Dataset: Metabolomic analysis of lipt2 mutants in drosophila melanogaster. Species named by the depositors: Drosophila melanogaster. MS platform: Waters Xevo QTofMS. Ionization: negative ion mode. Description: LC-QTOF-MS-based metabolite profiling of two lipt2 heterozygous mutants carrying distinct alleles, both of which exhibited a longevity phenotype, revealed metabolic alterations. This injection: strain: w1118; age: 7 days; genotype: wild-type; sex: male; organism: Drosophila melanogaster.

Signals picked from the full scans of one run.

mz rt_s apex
155.070 492 2.2e1
157.087 493 8.2e1
142.018 497 2.0e1
202.989 498 4.6e1
112.985 498 4.1e1
170.078 501 1.7e1
482.959 502 4.7e1
238.893 503 2.2e2
482.970 506 3.0e1
202.986 507 4.6e1
521.983 509 9.0e1
142.023 509 2.3e1
142.017 518 1.7e1
142.975 520 3.0e1
217.004 526 1.2e2
157.084 528 1.8e1
313.213 531 4.1e1
524.957 532 4.2e1
505.988 533 3.9e3
543.944 533 8.8e1
426.023 533 1.5e2
506.383 533 1.5e2
191.020 533 4.3e1
528.977 533 2.5e1
529.978 533 1.8e1
603.961 535 5.2e1
527.970 535 1.9e2
603.953 537 4.5e1
618.920 542 2.2e1
203.128 542 4.2e1
744.084 544 3.5e1
202.986 546 4.6e1
119.035 549 4.2e1
142.977 554 2.4e1
188.973 554 1.9e1
217.003 557 1.1e2
202.989 558 5.1e1
170.083 564 1.9e1
119.036 565 3.6e1
142.972 568 2.7e1
283.097 573 1.7e1
135.044 574 3.0e1
202.989 576 4.6e1
187.098 582 1.8e1
217.006 583 1.2e2
209.084 587 5.3e1
202.989 590 4.1e1
142.976 593 3.2e1
202.986 594 4.9e1
217.003 598 1.3e2
784.151 607 2.9e1
202.988 607 4.8e1
209.082 618 4.1e1
155.071 618 1.7e1
119.035 621 4.6e1
142.020 622 1.9e1
171.100 633 2.2e1
242.137 633 1.7e1
142.976 636 2.9e1
202.986 640 4.2e1
766.107 642 5.2e1
142.974 650 2.7e1
119.034 652 5.1e1
202.988 656 3.5e1
119.032 658 4.3e1
168.989 659 1.1e2
212.977 659 7.6e1
142.019 660 2.2e1
142.976 663 2.6e1
168.992 670 2.3e1
383.297 672 2.4e1
397.308 673 3.1e1
202.990 676 3.5e1
887.407 677 5.3e1
888.400 677 1.9e1
142.020 680 2.3e1
159.102 681 1.7e2
142.022 687 1.8e1
202.988 689 2.7e1
201.113 691 3.2e1
142.018 694 1.9e1
202.992 698 2.1e1
217.001 700 6.0e1
202.986 703 2.4e1
119.035 707 5.3e1
142.022 709 2.3e1
153.056 709 1.9e1
274.168 710 3.8e1
822.134 710 2.5e1
341.125 710 1.7e1
288.182 711 2.5e1
156.099 712 2.5e1
202.991 712 1.6e1
142.975 716 3.6e1
202.985 717 2.1e1
142.020 720 2.5e1
209.165 722 2.3e1
415.163 736 2.0e2
401.144 736 1.3e2
217.001 736 3.7e1
142.018 736 1.7e1
391.119 737 4.4e1
142.023 741 2.5e1
217.005 743 3.5e1
142.019 749 3.0e1
129.093 751 1.7e1
142.974 757 3.1e1
156.991 758 8.9e1
128.962 760 2.2e1
73.030 761 5.3e1
226.147 762 1.4e2
273.056 763 2.2e2
242.140 763 2.8e1
156.104 763 1.9e1
78.961 763 1.9e1
288.182 763 1.7e1
273.052 764 1.6e2
435.104 767 1.6e2
142.977 773 2.4e1
119.034 775 5.9e1
475.206 778 2.7e1
383.155 778 2.2e1
341.113 778 2.0e1
128.956 779 2.1e1
185.117 780 7.1e1
142.019 780 2.6e1
182.991 785 1.9e1
182.987 787 2.0e1
267.102 787 1.4e2
96.966 787 2.1e1
217.001 792 1.8e1
142.021 796 2.4e1
217.004 797 1.9e1
318.904 797 1.8e1
143.107 800 7.6e1
253.145 805 3.8e1
177.090 810 3.3e1
142.019 813 3.2e1
142.975 817 3.6e1
182.990 817 2.4e1
142.021 820 2.4e1
187.133 823 1.2e3
269.135 823 3.1e1
89.025 828 2.7e1
193.086 829 2.2e3
182.986 832 3.8e1
211.132 832 3.0e1
239.060 834 1.8e2
387.193 834 5.2e1
142.974 835 2.3e1
383.291 836 3.1e2
373.263 836 3.0e2
376.261 836 2.7e1
397.307 837 3.2e2
375.262 837 1.0e2
384.300 837 9.5e1
385.296 837 1.8e1
329.235 838 8.0e1
294.174 838 3.1e1
157.125 841 3.0e1
318.975 842 1.9e1
141.016 843 4.6e2
317.179 844 3.3e1
459.208 845 3.9e1
511.099 845 2.2e1
142.021 845 3.1e1
213.150 846 2.8e2
329.236 847 6.3e1
343.249 847 1.9e1
157.122 848 2.3e2
334.219 848 4.2e1
326.198 848 1.1e2
182.989 848 3.9e1
484.299 848 2.4e1
412.964 850 4.8e1
331.200 850 2.2e1
473.219 850 6.2e2
459.202 850 2.4e2
449.166 850 9.9e1
371.242 851 1.6e2
277.146 851 1.5e2
119.032 852 5.1e1
156.993 852 4.3e1
420.288 853 3.9e1
352.214 855 1.8e2
328.212 855 4.8e3
657.436 855 6.5e2
418.976 855 8.1e1
410.218 855 6.3e1
396.203 855 6.2e1
314.198 856 6.0e2
171.138 857 2.5e2
249.148 857 1.5e2
362.202 857 4.4e1
373.269 857 4.1e1
183.135 857 4.1e1
420.287 858 4.9e1
397.304 858 4.3e1
314.082 858 4.1e1
335.212 859 8.6e1
182.989 859 4.1e1
516.268 859 2.1e1
383.294 859 2.0e1
354.227 860 1.8e3
269.211 862 3.1e1
142.017 862 2.9e1
315.253 862 1.5e2
362.244 862 1.0e2
265.147 864 1.9e2
356.242 865 3.4e3
357.251 865 8.3e2
715.500 865 4.0e1
342.227 866 2.9e3
699.481 866 3.0e2
406.262 866 5.9e1
297.242 867 1.1e3
250.144 867 5.6e1
593.277 867 5.1e1
417.285 867 4.9e1
382.259 868 9.2e2
368.245 869 1.9e2
569.273 869 1.1e2
269.215 869 2.2e1
102.930 869 2.0e1
353.201 869 1.0e2
89.024 869 2.5e1
199.168 870 3.1e3
408.275 870 2.8e3
200.175 870 4.5e2
205.160 870 3.2e2
817.565 870 1.6e2
595.290 871 2.3e2
441.253 871 6.6e1
230.871 871 4.1e1
325.186 872 1.6e2
230.868 872 4.5e1
313.241 872 1.9e1
384.276 873 9.6e2
449.307 873 4.4e2
459.332 873 3.5e2
474.351 873 1.2e2
545.278 873 9.1e1
132.940 873 2.1e1
333.214 873 1.8e1
225.185 873 2.1e2
298.248 873 2.6e1
411.297 875 2.8e2
271.231 875 5.0e1
597.307 876 9.3e1
450.266 876 8.9e1
142.021 877 2.1e1
425.263 878 2.2e1
227.201 878 1.4e3
277.216 879 3.4e2
412.303 879 1.1e2
391.293 879 3.9e1
182.986 880 2.6e1
253.216 880 1.0e3
307.228 880 4.6e2
439.350 880 4.7e1
132.942 880 3.2e1
142.017 881 1.9e1
241.218 882 2.2e2
279.232 883 4.6e3
452.279 883 2.9e2
560.477 883 8.5e1
325.239 883 8.1e1
128.950 883 5.2e1
478.295 884 1.5e2
248.973 884 3.6e1
182.990 884 2.6e1
414.309 884 2.1e1
323.224 885 1.3e2
587.515 885 5.7e1
101.116 885 2.2e1
255.232 886 9.8e3
256.235 886 1.7e3
537.489 886 1.7e2
533.452 886 1.0e2
98.939 886 8.0e1
102.933 886 6.4e1
355.158 886 4.4e1
115.919 886 1.8e1
131.148 886 1.8e1
281.248 887 3.3e3
613.521 887 2.8e1
449.301 887 1.9e1
227.201 887 2.1e1
391.284 888 8.9e1
401.290 888 2.7e1
269.248 889 2.9e2
377.274 890 5.0e1
297.240 890 1.9e1
392.289 890 2.7e1
201.861 892 2.3e1
283.263 892 1.1e4
100.933 892 1.4e3
567.537 892 8.4e2
351.251 892 1.2e2
200.858 892 9.2e1
319.242 892 8.7e1
128.949 892 7.9e1
403.266 892 6.9e1
132.943 892 6.6e1
330.274 892 6.4e1
285.008 892 4.1e1
616.542 892 2.8e1
570.557 892 2.2e1
743.606 893 1.5e2
775.525 893 2.6e1
776.523 893 2.2e1
874.472 894 4.1e1
119.035 894 3.7e1
801.539 895 5.1e2
459.328 895 4.7e2
787.517 895 3.2e2
460.337 895 1.8e2
519.343 895 9.0e1
741.522 895 8.6e1
591.279 895 8.1e1
506.339 895 4.4e1
507.334 895 2.4e1
496.304 895 1.9e1
521.361 895 1.8e1
505.338 896 7.7e1
778.471 897 2.5e2
311.297 899 2.7e2
856.516 899 6.6e1
451.321 899 3.2e1
789.538 900 4.1e2
780.492 900 2.8e2
875.488 900 2.0e2
804.561 900 1.8e2
806.511 900 1.0e2
201.858 900 2.5e1
717.477 901 9.3e1
832.507 901 7.2e1
730.473 901 1.8e1
459.330 902 1.1e2
199.172 902 4.7e1
230.870 904 2.6e2
857.527 904 2.3e2
161.911 904 4.8e1
769.505 904 2.4e2
783.507 904 6.7e1
592.285 905 2.5e2
591.282 906 3.7e2
465.340 906 3.7e1
182.985 906 1.9e1
833.524 906 2.6e2
719.487 906 1.1e2
202.862 908 1.9e1
745.508 908 3.1e2
200.859 908 2.5e2
859.534 908 1.9e2
201.860 908 6.7e1
747.511 908 4.3e1
284.273 908 3.0e1
523.315 909 2.1e1
772.526 910 2.5e2
784.515 910 1.3e2
479.353 910 1.3e2
497.302 910 1.1e2
496.304 910 8.8e1
522.323 910 8.7e1
491.358 910 5.8e1
89.024 910 4.5e1
100.933 911 2.1e3
130.943 911 1.7e3
459.327 911 3.4e2
771.526 911 2.5e2
98.939 911 9.6e1
128.948 911 8.3e1
199.167 911 5.4e1
506.336 911 2.3e1
341.117 911 1.8e1
452.367 911 1.6e1
480.359 912 3.1e1
746.489 913 1.8e1
831.430 913 1.7e1
542.408 913 2.4e1
256.236 914 3.4e1
760.514 915 5.4e1
541.418 915 3.8e1
861.569 915 5.0e1
747.517 915 4.4e1
142.020 916 3.4e1
786.532 917 1.6e2
773.521 917 1.8e1
862.551 917 1.7e1
284.269 918 4.1e1
281.247 918 3.7e1
119.034 918 3.3e1
197.003 918 1.8e1
812.548 920 3.0e1
507.352 920 8.1e1
700.482 920 2.1e1
279.232 921 5.8e1
762.534 922 8.0e1
660.465 922 5.7e1
